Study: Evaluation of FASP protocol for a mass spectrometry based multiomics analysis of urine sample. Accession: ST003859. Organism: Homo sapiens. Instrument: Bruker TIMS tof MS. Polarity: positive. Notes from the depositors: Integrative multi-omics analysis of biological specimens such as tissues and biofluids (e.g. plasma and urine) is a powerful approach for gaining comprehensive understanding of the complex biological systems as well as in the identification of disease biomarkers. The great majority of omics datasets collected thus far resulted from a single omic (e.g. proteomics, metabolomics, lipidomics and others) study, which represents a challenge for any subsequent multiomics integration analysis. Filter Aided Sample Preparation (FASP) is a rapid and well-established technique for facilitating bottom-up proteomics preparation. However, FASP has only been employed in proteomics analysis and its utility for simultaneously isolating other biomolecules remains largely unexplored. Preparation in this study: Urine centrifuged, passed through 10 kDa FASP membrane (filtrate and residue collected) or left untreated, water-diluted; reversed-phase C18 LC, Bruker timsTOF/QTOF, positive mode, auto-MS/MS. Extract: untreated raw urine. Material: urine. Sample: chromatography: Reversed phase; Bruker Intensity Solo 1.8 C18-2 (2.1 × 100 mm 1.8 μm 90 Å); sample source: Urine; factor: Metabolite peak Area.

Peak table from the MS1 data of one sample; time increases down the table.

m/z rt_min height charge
156.062 2.98 3.2e3 1
220.117 2.98 2.2e3 -
380.151 3.00 2.6e3 -
203.045 3.02 2.9e3 -
183.082 3.04 3.0e3 -
543.098 3.05 1.9e3 -
132.100 3.06 3.0e3 -
50.014 3.06 1.8e3 -
136.073 3.07 6.9e3 -
123.042 3.07 2.4e3 -
249.050 3.08 4.7e3 -
165.052 3.09 7.7e3 -
91.053 3.09 4.4e3 -
119.047 3.09 2.7e3 1
242.062 3.09 2.7e3 -
51.022 3.09 2.1e3 -
147.042 3.09 1.9e3 -
71.048 3.09 1.7e3 -
261.140 3.11 2.9e3 -
387.182 3.12 4.5e3 -
408.047 3.12 3.3e3 1
220.117 3.14 3.0e3 1
197.003 3.15 2.3e3 -
426.057 3.16 2.1e3 -
376.123 3.17 2.5e3 -
45.033 3.19 6.9e3 -
46.064 3.19 5.9e3 -
71.048 3.19 5.7e3 -
53.038 3.19 4.3e3 -
212.052 3.19 3.8e3 -
44.049 3.19 3.7e3 -
57.044 3.19 3.2e3 -
116.068 3.19 3.1e3 1
65.038 3.19 2.9e3 -
84.043 3.19 2.8e3 -
43.054 3.19 2.6e3 -
194.041 3.19 2.5e3 -
43.018 3.19 2.4e3 -
51.022 3.19 2.4e3 -
41.038 3.19 2.3e3 -
57.069 3.19 2.2e3 -
73.028 3.19 1.9e3 -
210.084 3.19 1.8e3 -
55.017 3.19 1.7e3 -
168.085 3.19 1.7e3 -
270.104 3.26 3.3e3 1
271.136 3.28 7.6e3 -
241.108 3.29 2.3e3 -
61.039 3.30 5.4e3 -
196.080 3.30 3.7e3 -
222.095 3.31 2.2e3 -
257.109 3.32 4.6e3 1
294.096 3.41 4.4e3 -
245.157 3.44 6.9e3 1
365.168 3.44 6.5e3 -
240.046 3.44 3.2e3 -
258.057 3.46 7.3e3 1
166.070 3.48 2.3e3 -
237.083 3.48 1.7e3 -
275.119 3.49 6.3e3 -
174.121 3.49 8.8e3 1
148.058 3.50 2.8e3 -
305.093 3.51 3.3e3 1
342.077 3.52 2.5e3 -
209.064 3.52 2.2e3 -
408.191 3.52 2.1e3 -
327.075 3.52 2.0e3 1
154.070 3.52 1.9e3 -
227.074 3.53 9.4e3 -
182.064 3.54 9.1e3 1
364.058 3.54 6.0e3 -
157.070 3.54 4.9e3 -
168.111 3.55 6.3e3 -
261.094 3.56 2.4e3 -
148.037 3.58 6.0e3 -
114.064 3.58 2.1e3 -
166.047 3.60 5.1e3 -
359.158 3.60 4.4e3 1
241.126 3.60 1.8e3 -
181.069 3.62 5.4e3 -
167.053 3.62 2.4e3 -
182.126 3.62 6.3e3 -
359.103 3.63 3.7e3 -
301.081 3.63 2.2e3 -
499.109 3.67 5.1e3 -
330.113 3.69 3.4e3 -
303.064 3.70 3.8e3 -
238.151 3.71 6.4e3 -
164.071 3.75 3.9e3 -
167.068 3.78 3.5e3 -
383.089 3.78 2.8e3 -
238.090 3.78 2.5e3 -
236.110 3.79 2.9e3 -
241.078 3.79 2.2e3 -
385.123 3.80 4.8e3 1
321.077 3.80 3.7e3 -
145.047 3.81 6.7e3 1
343.058 3.81 4.4e3 -
259.088 3.81 4.4e3 -
60.080 3.81 2.2e3 -
374.125 3.82 3.6e3 1
85.027 3.83 3.0e3 -
378.134 3.85 3.5e3 -
159.062 3.85 1.9e3 -
112.049 3.87 6.1e3 1
515.202 3.88 4.6e3 1
258.105 3.90 8.7e3 -
187.105 3.93 2.3e3 -
233.110 3.94 6.2e3 -
226.152 3.98 3.0e3 -
289.146 3.99 2.6e3 -
221.061 4.01 2.6e3 -
215.100 4.05 3.2e3 -
196.094 4.11 2.1e3 -
442.100 4.19 2.3e3 -
412.118 4.19 2.2e3 1
267.130 4.20 8.0e3 -
527.561 4.21 2.9e3 3
420.119 4.23 5.9e3 -
287.083 4.23 3.0e3 -
187.055 4.29 1.8e3 -
152.054 4.33 2.0e3 -
523.061 4.38 7.9e3 1
185.089 4.39 3.1e3 -
217.032 4.39 2.9e3 -
284.016 4.41 5.1e3 -
165.052 4.41 3.4e3 -
171.085 4.42 8.0e3 -
443.105 4.42 4.3e3 1
204.061 4.42 2.2e3 -
484.215 4.42 2.1e3 3
132.042 4.42 1.7e3 -
182.078 4.43 9.1e3 1
199.080 4.43 6.7e3 -
130.063 4.43 5.2e3 1
157.074 4.43 3.5e3 -
53.038 4.43 2.1e3 -
136.073 4.44 4.2e3 -
489.887 4.44 3.8e3 3
158.058 4.44 2.9e3 -
217.067 4.44 2.2e3 -
175.084 4.45 9.0e3 -
218.025 4.45 1.9e3 -
479.072 4.45 1.7e3 -
245.008 4.46 2.0e3 -
201.019 4.46 2.7e3 -
218.045 4.47 3.6e3 -
204.082 4.47 2.6e3 1
492.194 4.49 2.5e3 1
402.175 4.49 1.8e3 -
342.143 4.50 2.0e3 -
230.110 4.51 2.7e3 -
217.013 4.51 2.4e3 -
234.039 4.52 4.7e3 -
508.894 4.52 4.3e3 -
265.081 4.52 3.6e3 -
86.059 4.52 3.2e3 -
342.113 4.52 3.0e3 1
283.136 4.52 2.5e3 -
160.095 4.52 2.2e3 -
762.837 4.52 2.0e3 1
284.094 4.52 2.0e3 -
314.087 4.52 1.8e3 -
195.074 4.53 4.3e3 1
57.033 4.53 1.8e3 -
535.217 4.54 6.1e3 2
205.050 4.55 8.1e3 1
471.952 4.55 5.2e3 2
168.061 4.55 4.6e3 -
127.037 4.55 3.4e3 -
169.059 4.55 1.9e3 -
218.078 4.56 5.9e3 -
270.152 4.56 5.3e3 -
471.701 4.56 4.4e3 2
628.599 4.56 4.0e3 3
182.126 4.56 1.9e3 -
260.055 4.57 5.7e3 1
347.151 4.57 5.0e3 1
85.027 4.57 3.7e3 -
142.084 4.57 2.3e3 -
259.089 4.57 2.0e3 -
180.099 4.57 1.7e3 -
212.100 4.58 7.5e3 1
229.170 4.58 5.3e3 -
607.596 4.58 3.8e3 3
332.140 4.58 3.1e3 1
248.099 4.58 2.7e3 -
352.157 4.59 2.0e3 -
369.037 4.59 1.8e3 -
509.220 4.60 3.7e3 2
210.073 4.60 3.1e3 1
351.660 4.60 1.9e3 -
250.071 4.61 3.8e3 -
295.118 4.61 3.7e3 1
386.107 4.61 3.0e3 -
546.576 4.62 9.2e3 3
316.092 4.62 5.3e3 1
302.131 4.62 3.7e3 -
513.125 4.62 2.6e3 -
116.069 4.62 2.3e3 -
567.754 4.63 4.3e3 -
274.088 4.63 2.4e3 -
265.125 4.63 2.2e3 -
819.359 4.63 1.9e3 2
423.179 4.63 1.8e3 2
139.048 4.64 5.6e3 -
292.098 4.64 3.0e3 -
320.141 4.64 2.3e3 -
136.038 4.64 2.0e3 -
567.504 4.65 2.8e3 2
214.141 4.65 2.8e3 -
580.255 4.65 2.8e3 3
134.025 4.65 2.3e3 -
445.085 4.66 3.2e3 1
455.123 4.66 2.6e3 -
435.203 4.66 2.4e3 2
314.128 4.66 2.0e3 -
542.241 4.67 4.0e3 3
334.083 4.67 2.5e3 1
249.050 4.68 5.9e3 1
300.072 4.68 4.3e3 1
230.110 4.68 4.1e3 1
322.139 4.68 2.2e3 -
167.054 4.68 1.7e3 -
60.080 4.69 4.4e3 -
448.150 4.69 4.0e3 1
203.046 4.69 3.2e3 -
352.112 4.69 1.8e3 -
356.129 4.69 1.7e3 -
150.089 4.69 3.0e3 -
696.307 4.69 2.6e3 3
438.101 4.70 7.1e3 1
209.041 4.70 6.6e3 -
227.052 4.70 6.1e3 -
192.030 4.70 2.0e3 -
112.074 4.71 6.4e3 -
240.032 4.71 5.8e3 1
80.048 4.71 4.8e3 -
332.087 4.71 3.6e3 -
53.038 4.71 3.5e3 -
110.058 4.71 3.3e3 -
157.095 4.71 2.9e3 -
51.022 4.71 2.5e3 -
84.043 4.71 2.4e3 -
67.041 4.71 2.1e3 -
78.033 4.71 2.1e3 -
65.038 4.71 1.9e3 -
148.058 4.71 1.8e3 -
188.126 4.71 1.8e3 -
244.151 4.72 8.0e3 -
242.042 4.72 5.8e3 1
199.105 4.72 5.8e3 -
308.148 4.72 4.2e3 1
259.071 4.72 3.8e3 -
152.029 4.72 3.1e3 -
285.050 4.72 2.3e3 -
426.057 4.72 1.7e3 -
455.204 4.72 1.7e3 -
175.105 4.73 4.7e3 -
187.105 4.73 3.4e3 -
292.198 4.73 2.4e3 1
314.119 4.73 2.1e3 -
284.094 4.73 1.9e3 -
88.038 4.74 7.0e3 -
316.108 4.74 4.3e3 -
137.043 4.74 3.5e3 -
152.055 4.74 2.7e3 -
164.079 4.74 2.3e3 -
269.085 4.74 1.8e3 -
302.203 4.75 7.1e3 1
72.080 4.75 5.5e3 -
224.125 4.75 4.6e3 -
314.076 4.75 2.8e3 -
517.246 4.75 2.1e3 2
240.120 4.75 1.8e3 -
130.048 4.76 9.2e3 -
220.060 4.76 7.8e3 1
46.065 4.76 3.0e3 -
223.105 4.76 2.5e3 -
70.028 4.76 2.4e3 -
301.135 4.77 4.4e3 -
42.033 4.77 3.9e3 -
251.146 4.77 3.3e3 1
402.170 4.77 3.3e3 -
310.171 4.77 2.9e3 1
283.125 4.77 2.7e3 -
483.114 4.77 2.2e3 -
536.165 4.77 2.2e3 -
177.100 4.77 2.0e3 -
289.081 4.77 1.9e3 -
173.053 4.78 5.8e3 -
56.049 4.78 3.3e3 -
342.113 4.78 3.2e3 -
243.094 4.78 2.6e3 -
343.083 4.78 2.3e3 -
456.203 4.78 1.9e3 -
195.110 4.79 6.8e3 1
118.084 4.79 3.0e3 -
166.047 4.79 2.3e3 -
213.120 4.79 2.2e3 -
365.090 4.80 8.8e3 1
226.115 4.80 6.7e3 -
547.131 4.80 6.1e3 1
187.055 4.80 4.5e3 -
196.141 4.80 4.4e3 -
240.083 4.80 4.2e3 -
244.125 4.80 3.7e3 1
140.043 4.80 3.0e3 -
169.131 4.80 2.8e3 -
512.097 4.80 2.2e3 1
729.173 4.80 2.1e3 -
153.038 4.80 1.8e3 -
272.120 4.81 9.3e3 -
212.089 4.81 6.1e3 1
162.019 4.81 5.4e3 -
558.243 4.81 4.4e3 2
264.086 4.81 4.3e3 -
297.140 4.81 4.1e3 1
750.660 4.81 4.1e3 3
195.062 4.81 3.2e3 -
148.037 4.81 2.9e3 -
244.126 4.81 2.8e3 1
60.043 4.81 2.5e3 -
166.022 4.81 1.8e3 -
150.053 4.82 7.1e3 -
316.093 4.82 3.4e3 -
293.110 4.82 3.3e3 -
166.084 4.82 2.6e3 -
260.145 4.82 1.9e3 -
285.078 4.82 1.9e3 -
153.052 4.82 1.7e3 -
303.187 4.83 3.5e3 -
348.135 4.83 2.8e3 1
214.116 4.83 1.8e3 -
651.157 4.84 8.5e3 1
348.064 4.84 6.5e3 1
504.186 4.84 5.6e3 1
243.069 4.84 5.0e3 1
125.069 4.84 3.8e3 -
127.085 4.84 3.5e3 -
181.094 4.84 2.3e3 -
197.089 4.84 2.2e3 -
322.034 4.84 2.1e3 -
358.144 4.84 1.9e3 -
254.108 4.85 9.6e3 1
549.238 4.85 7.9e3 2
173.089 4.85 7.0e3 1
322.102 4.85 6.3e3 1
301.171 4.85 6.3e3 1
265.081 4.85 6.2e3 1
128.069 4.85 5.9e3 -
517.232 4.85 2.6e3 -
271.071 4.85 2.2e3 -
341.078 4.85 2.2e3 -
516.981 4.85 2.2e3 2
643.282 4.85 1.9e3 -
361.166 4.86 5.1e3 1
283.136 4.86 3.0e3 -
160.094 4.86 2.0e3 -
245.092 4.87 8.7e3 1
304.097 4.87 7.6e3 1
484.159 4.87 6.4e3 1
300.052 4.87 4.5e3 -
318.150 4.87 3.5e3 1
58.064 4.87 2.9e3 -
643.083 4.87 2.1e3 -
267.166 4.87 1.9e3 -
361.134 4.87 1.8e3 -
182.126 4.88 7.5e3 1
166.070 4.88 5.1e3 -
194.101 4.88 3.3e3 -
298.110 4.88 1.8e3 1
575.186 4.89 6.6e3 1
451.113 4.89 3.3e3 -
300.072 4.89 2.9e3 -
547.855 4.89 2.7e3 3
287.119 4.89 2.6e3 -
345.124 4.89 2.4e3 -
281.095 4.89 1.9e3 -
134.025 4.89 1.8e3 -
285.152 4.90 8.3e3 1
86.095 4.90 5.5e3 -
204.062 4.90 4.1e3 1
167.041 4.90 4.1e3 -
132.063 4.90 3.8e3 -
256.173 4.90 3.0e3 -
403.224 4.90 2.4e3 1
263.146 4.90 2.0e3 -
287.102 4.90 1.9e3 -
282.141 4.91 8.1e3 -
538.119 4.91 7.1e3 1
293.070 4.91 6.1e3 1
210.073 4.91 4.3e3 -
221.089 4.91 3.5e3 1
346.050 4.91 3.3e3 1
343.145 4.91 3.0e3 -
397.176 4.91 2.8e3 -
156.136 4.91 2.7e3 -
285.049 4.91 2.4e3 -
363.121 4.91 1.8e3 -
